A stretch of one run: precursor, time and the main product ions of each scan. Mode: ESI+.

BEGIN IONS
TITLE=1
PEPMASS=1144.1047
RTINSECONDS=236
223.0928 100
239.9719 24
255.0979 22
255.1838 21
505.2167 22
845.8837 23
920.6769 24
943.9701 55
944.5882 23
944.9675 22
END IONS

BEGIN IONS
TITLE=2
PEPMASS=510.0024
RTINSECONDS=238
150.0988 54
170.0496 46
172.0412 100
185.1556 90
201.1600 49
267.0116 59
321.1420 66
345.0164 59
348.0991 64
389.1942 52
END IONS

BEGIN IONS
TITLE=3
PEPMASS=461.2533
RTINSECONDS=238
119.0956 7
143.0845 7
224.2547 7
224.9736 8
265.7675 11
341.1707 23
342.1786 10
359.1799 100
360.1880 23
361.1893 14
END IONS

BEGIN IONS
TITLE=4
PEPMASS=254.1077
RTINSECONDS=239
100.0980 28
100.1120 28
126.0078 61
128.0263 66
142.1329 37
153.0221 100
155.0183 62
170.0475 34
198.9299 32
218.9424 29
END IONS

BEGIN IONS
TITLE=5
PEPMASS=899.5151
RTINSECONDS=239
217.9335 6
271.1646 6
359.1829 28
360.1884 10
448.2400 7
461.2495 100
462.2540 47
463.2659 6
556.1928 8
782.8832 7
END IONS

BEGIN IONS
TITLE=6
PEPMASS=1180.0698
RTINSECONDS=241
259.0587 100
259.1262 16
260.0638 19
324.2195 17
327.1361 16
580.1839 16
669.1658 16
943.9554 24
944.1183 21
944.9826 19
END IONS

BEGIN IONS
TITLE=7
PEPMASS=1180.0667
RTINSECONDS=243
101.0843 13
147.0327 11
256.1039 11
259.0581 100
260.0618 25
462.2457 11
765.6884 11
943.9951 32
945.0272 22
1001.6107 12
END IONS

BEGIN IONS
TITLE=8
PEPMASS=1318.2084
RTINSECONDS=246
134.9980 14
135.1645 11
245.9220 11
261.1609 10
341.8888 10
365.1735 10
397.1978 100
398.1978 17
399.1362 10
943.9973 30
END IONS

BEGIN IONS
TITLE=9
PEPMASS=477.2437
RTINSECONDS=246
149.0668 49
179.9684 55
234.8507 51
275.0195 40
308.9572 40
313.1778 41
357.1100 43
401.8407 41
475.2310 100
477.2436 41
END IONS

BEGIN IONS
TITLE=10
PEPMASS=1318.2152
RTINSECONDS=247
383.1829 14
397.1978 100
398.2011 50
399.1204 13
399.2104 20
415.2202 14
462.2496 14
740.4711 13
940.9100 14
944.0018 27
END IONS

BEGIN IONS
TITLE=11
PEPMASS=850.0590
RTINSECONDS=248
133.1336 38
210.1563 37
386.9636 30
434.8700 33
471.9452 30
655.9634 35
742.7042 33
807.9182 35
807.9943 100
808.9976 30
END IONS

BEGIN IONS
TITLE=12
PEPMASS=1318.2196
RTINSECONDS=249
396.8018 6
397.1978 100
398.1997 27
415.1955 7
416.2310 6
493.1400 7
716.7263 8
774.6638 8
943.9855 15
1213.6252 8
END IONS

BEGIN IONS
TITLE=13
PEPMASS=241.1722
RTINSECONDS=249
54.0777 48
116.0377 53
144.0815 77
156.9943 59
159.1087 58
168.1021 46
195.1062 85
197.1114 48
198.1153 47
241.1697 100
END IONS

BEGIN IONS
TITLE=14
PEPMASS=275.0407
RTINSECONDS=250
99.0039 20
142.0840 16
158.9755 100
160.9730 48
162.0241 20
164.8382 18
175.9407 20
177.1572 21
185.1342 17
195.9551 17
END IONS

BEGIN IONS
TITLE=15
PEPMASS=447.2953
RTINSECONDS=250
158.0660 13
171.0802 14
255.1078 11
284.6850 12
326.0462 11
343.1450 13
345.1626 22
346.1675 38
430.0151 17
447.2915 100
END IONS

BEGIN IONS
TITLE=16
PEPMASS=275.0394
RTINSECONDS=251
123.0002 64
129.0682 22
152.0389 26
158.9778 46
159.9785 37
160.9733 100
161.9810 24
180.9148 23
199.9285 22
251.1495 23
END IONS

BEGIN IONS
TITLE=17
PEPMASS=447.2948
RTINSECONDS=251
168.0608 26
173.8245 19
198.1959 19
210.8436 19
249.0155 17
269.9666 15
271.1681 18
327.0424 17
350.9236 20
447.2915 100
END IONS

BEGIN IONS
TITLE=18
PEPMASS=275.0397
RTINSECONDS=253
103.0527 26
122.9918 42
125.0135 22
129.0673 39
158.9781 100
159.9780 25
160.9713 89
161.9795 27
185.0528 22
223.0849 26
END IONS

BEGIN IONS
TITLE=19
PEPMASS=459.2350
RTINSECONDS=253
107.9672 41
235.8155 50
273.9313 35
312.9336 35
313.2103 51
317.1728 36
357.1674 100
358.1813 40
367.2228 37
459.2327 79
END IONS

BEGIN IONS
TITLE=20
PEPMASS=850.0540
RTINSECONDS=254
274.8874 27
342.9604 28
369.1973 28
440.0232 33
543.9814 36
606.7571 33
661.9151 36
666.8760 45
807.9837 100
809.0326 39
END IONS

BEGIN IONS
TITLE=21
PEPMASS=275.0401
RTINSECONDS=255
122.9988 38
123.0197 9
128.0594 22
132.9624 16
158.8702 9
158.9753 100
159.9782 17
160.9737 67
161.9784 9
234.9574 8
END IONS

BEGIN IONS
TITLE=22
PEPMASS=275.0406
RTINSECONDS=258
122.9983 9
124.0023 8
124.9974 15
128.0638 19
158.9764 100
159.9813 21
160.9715 41
161.9771 7
162.0190 7
205.0961 6
END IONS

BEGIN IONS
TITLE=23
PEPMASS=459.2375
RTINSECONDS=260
145.9677 23
160.9692 21
165.0732 24
289.1314 23
303.7074 22
357.1631 73
358.1820 45
369.2163 26
370.1194 22
459.2352 100
END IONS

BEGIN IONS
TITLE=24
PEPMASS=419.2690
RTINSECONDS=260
91.1133 32
116.1097 32
124.1126 33
129.0703 70
158.1157 100
158.9747 62
160.9749 31
207.1375 29
255.1390 31
275.0359 47
END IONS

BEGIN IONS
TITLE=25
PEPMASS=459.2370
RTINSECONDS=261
123.1146 15
131.0838 15
173.0931 15
236.0662 15
259.8598 15
269.1299 16
302.2144 15
357.1676 100
358.1669 49
459.2336 83
END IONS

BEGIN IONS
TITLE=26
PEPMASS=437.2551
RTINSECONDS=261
142.0829 29
145.1020 100
157.0980 31
158.0719 31
169.1029 30
185.0935 44
185.1310 48
198.1057 40
213.1289 63
239.1373 69
END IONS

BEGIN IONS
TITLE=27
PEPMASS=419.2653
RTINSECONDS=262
106.1160 11
129.0706 30
158.9750 100
160.9734 42
197.1241 11
225.0901 15
239.1341 12
275.0408 43
276.0451 23
277.0308 24
END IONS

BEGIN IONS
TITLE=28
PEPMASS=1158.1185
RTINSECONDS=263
163.9932 19
237.1093 100
238.1130 72
241.0892 26
277.0381 26
307.0846 25
621.0675 31
624.9723 23
967.7775 21
1066.7133 26
END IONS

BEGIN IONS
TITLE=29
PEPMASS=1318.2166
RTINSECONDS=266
104.9567 10
125.9353 13
250.1978 12
369.1974 10
397.1984 100
398.1989 18
399.1867 11
942.7117 12
944.0010 46
944.9791 12
END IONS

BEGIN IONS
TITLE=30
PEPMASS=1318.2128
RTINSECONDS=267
294.0767 13
383.9858 11
397.1981 100
398.2024 44
399.2101 22
415.2129 14
913.8236 11
943.9870 55
944.9698 13
945.0139 15
END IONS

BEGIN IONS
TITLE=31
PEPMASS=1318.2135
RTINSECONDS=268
278.2602 8
383.4670 8
397.1963 100
398.1946 12
692.2356 11
943.6462 8
943.9878 27
944.9866 17
945.0266 8
1069.9468 14
END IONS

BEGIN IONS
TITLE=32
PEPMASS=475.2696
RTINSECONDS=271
135.0811 19
146.1360 18
183.1300 21
212.9409 20
228.9525 18
232.1255 18
250.1896 19
318.9048 17
373.1978 100
374.1987 44
END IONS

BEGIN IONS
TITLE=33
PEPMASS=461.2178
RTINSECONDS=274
198.0949 16
203.0672 24
273.0920 17
279.8596 17
304.2038 19
326.3983 20
346.3451 17
359.1449 100
457.1329 22
461.2173 34
END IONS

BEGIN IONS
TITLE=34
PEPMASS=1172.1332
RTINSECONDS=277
134.9979 10
249.1158 10
250.1881 9
251.1247 100
252.1277 26
413.2715 9
435.0107 11
695.9271 10
862.2863 14
943.9958 25
END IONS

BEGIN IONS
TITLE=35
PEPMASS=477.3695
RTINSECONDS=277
106.9006 13
152.9112 15
197.9268 13
249.9395 12
250.1784 100
251.1794 37
266.1569 15
267.1586 12
314.1951 14
323.2271 12
END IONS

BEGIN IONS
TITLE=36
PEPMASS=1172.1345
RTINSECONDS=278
52.9869 14
129.1111 15
250.1737 20
251.1259 100
252.1236 26
441.2182 15
704.1530 15
943.9887 21
944.0490 23
944.9941 26
END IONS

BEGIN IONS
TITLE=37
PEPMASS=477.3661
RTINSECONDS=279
108.9560 11
130.1308 9
171.1217 10
246.1436 11
250.1775 100
251.1212 23
251.1814 16
252.1313 13
252.1818 10
285.0947 11
END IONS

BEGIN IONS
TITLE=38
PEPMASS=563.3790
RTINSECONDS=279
116.0397 3
198.1061 3
203.0666 7
250.1806 5
289.1010 3
295.1082 3
352.0840 3
397.1662 3
560.4962 3
563.3757 100
END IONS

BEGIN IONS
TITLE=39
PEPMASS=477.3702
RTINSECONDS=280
206.1019 10
228.9255 11
248.8772 11
250.1782 100
251.1773 21
252.1794 12
290.9178 12
331.2163 11
338.9619 13
385.9226 12
END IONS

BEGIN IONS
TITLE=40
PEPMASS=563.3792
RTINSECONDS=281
175.1469 2
216.2473 2
322.0047 2
349.9547 2
371.9406 2
408.7082 2
467.2739 2
487.3226 2
504.2332 2
563.3749 100
END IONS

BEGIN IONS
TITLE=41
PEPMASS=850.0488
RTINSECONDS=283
158.9630 34
204.0640 40
250.1760 86
267.0020 34
302.9622 34
461.2871 36
485.9791 38
580.3129 37
675.9598 58
808.0020 100
END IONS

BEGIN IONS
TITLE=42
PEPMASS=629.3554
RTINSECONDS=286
185.0690 10
203.0671 100
204.0708 21
249.1567 15
265.1352 11
336.8874 12
344.8613 11
366.8605 14
399.4144 11
619.1152 13
END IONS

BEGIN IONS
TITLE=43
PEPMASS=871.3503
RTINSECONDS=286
71.9205 16
165.0170 19
203.0653 30
376.0475 16
403.2001 100
405.1979 16
467.1354 31
468.1378 17
469.1258 22
470.1369 18
END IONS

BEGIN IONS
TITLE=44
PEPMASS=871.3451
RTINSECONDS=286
203.0654 81
277.2155 14
309.0866 13
309.1742 20
403.1941 100
404.1959 13
467.1335 49
468.1431 21
469.1285 16
470.1295 21
END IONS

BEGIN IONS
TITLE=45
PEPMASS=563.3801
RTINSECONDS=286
132.1502 29
133.9869 39
185.0772 32
194.1121 31
310.8983 32
319.9009 43
352.3529 27
548.4285 32
561.3475 100
563.3717 78
END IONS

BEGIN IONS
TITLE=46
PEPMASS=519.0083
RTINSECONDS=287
78.0885 12
117.9688 14
121.0628 12
183.0610 15
203.0626 100
204.0688 44
286.8482 11
299.9248 11
376.8701 12
455.2327 11
END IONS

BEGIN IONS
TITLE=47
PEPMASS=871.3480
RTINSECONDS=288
203.0649 72
204.0690 13
309.1762 26
403.1977 100
404.2024 51
467.1366 78
468.1402 22
468.5656 13
469.1289 26
470.1431 11
END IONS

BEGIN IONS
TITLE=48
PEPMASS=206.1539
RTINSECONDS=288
115.0525 29
116.0579 42
117.0683 25
118.0741 24
118.1007 13
164.0536 27
184.0643 100
185.0722 19
202.0518 39
203.0578 17
END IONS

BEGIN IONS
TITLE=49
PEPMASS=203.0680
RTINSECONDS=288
115.0546 39
117.0698 35
133.0458 5
163.0536 7
170.0506 13
181.0446 9
183.0602 100
184.0644 15
188.0409 9
201.0514 69
END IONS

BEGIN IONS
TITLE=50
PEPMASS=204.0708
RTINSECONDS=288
115.0534 47
116.0597 9
117.0696 53
118.0742 7
163.0528 11
170.0519 12
183.0600 100
184.0640 17
201.0507 58
202.0567 19
END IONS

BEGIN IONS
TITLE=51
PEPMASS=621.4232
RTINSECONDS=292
186.0151 6
203.0639 36
204.0701 16
253.8850 7
371.8406 7
395.9572 8
461.4365 8
539.2844 6
604.7779 7
621.4164 100
END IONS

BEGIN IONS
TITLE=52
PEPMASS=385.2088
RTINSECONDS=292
117.0703 100
134.9817 58
165.0758 60
184.0658 53
185.0765 63
198.0836 52
213.0949 48
240.1149 54
269.1723 50
302.9102 61
END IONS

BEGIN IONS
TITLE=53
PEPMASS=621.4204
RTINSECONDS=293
98.9187 3
203.0667 11
226.0437 3
406.8755 3
425.8770 3
428.2708 3
473.2733 3
614.8834 3
619.0114 4
621.4159 100
END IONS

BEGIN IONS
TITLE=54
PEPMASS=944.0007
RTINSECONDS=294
157.1065 49
203.0649 48
226.9483 52
391.7981 60
489.0685 53
489.8611 49
514.8223 55
867.5256 51
923.0159 55
943.9899 100
END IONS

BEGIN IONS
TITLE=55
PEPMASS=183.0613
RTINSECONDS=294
97.9846 14
118.0661 15
133.0413 17
142.0603 17
147.9027 15
157.0430 27
163.0529 26
164.0571 15
181.0402 16
183.0575 100
END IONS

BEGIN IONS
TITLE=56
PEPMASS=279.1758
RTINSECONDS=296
97.0158 35
105.0674 57
119.0804 55
133.0665 100
143.0870 38
144.0566 90
145.0652 41
147.0761 35
157.0650 40
159.0812 66
END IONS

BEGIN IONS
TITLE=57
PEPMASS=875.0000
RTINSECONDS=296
180.9875 77
181.9899 11
182.9843 19
255.0055 4
437.0044 85
438.0057 21
439.0005 100
440.0062 19
440.9992 27
442.0002 5
END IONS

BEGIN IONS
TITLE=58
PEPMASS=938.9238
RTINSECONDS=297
158.9731 8
180.9887 9
182.9846 8
498.9203 61
499.9248 25
500.9203 100
501.9259 29
502.9190 65
503.9275 13
504.9199 14
END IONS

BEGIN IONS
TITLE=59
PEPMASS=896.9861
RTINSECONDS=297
276.1372 11
458.9843 74
459.9008 11
459.9920 25
460.9838 100
461.9844 18
462.9821 46
464.9759 11
637.1276 12
665.3047 11
END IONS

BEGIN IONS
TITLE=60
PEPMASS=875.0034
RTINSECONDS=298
180.9874 89
181.9892 7
182.9846 24
255.0077 4
257.0078 6
437.0043 100
438.0060 23
439.0000 100
440.0026 15
440.9977 23
END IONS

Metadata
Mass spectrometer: maXis
Preparation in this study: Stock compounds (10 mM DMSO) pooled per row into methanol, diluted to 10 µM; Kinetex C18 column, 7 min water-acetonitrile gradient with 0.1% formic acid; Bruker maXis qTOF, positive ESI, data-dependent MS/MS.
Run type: standard
Extract: methanol
Dose: 10 µM
Project: NIH Pharmacologically Active Library
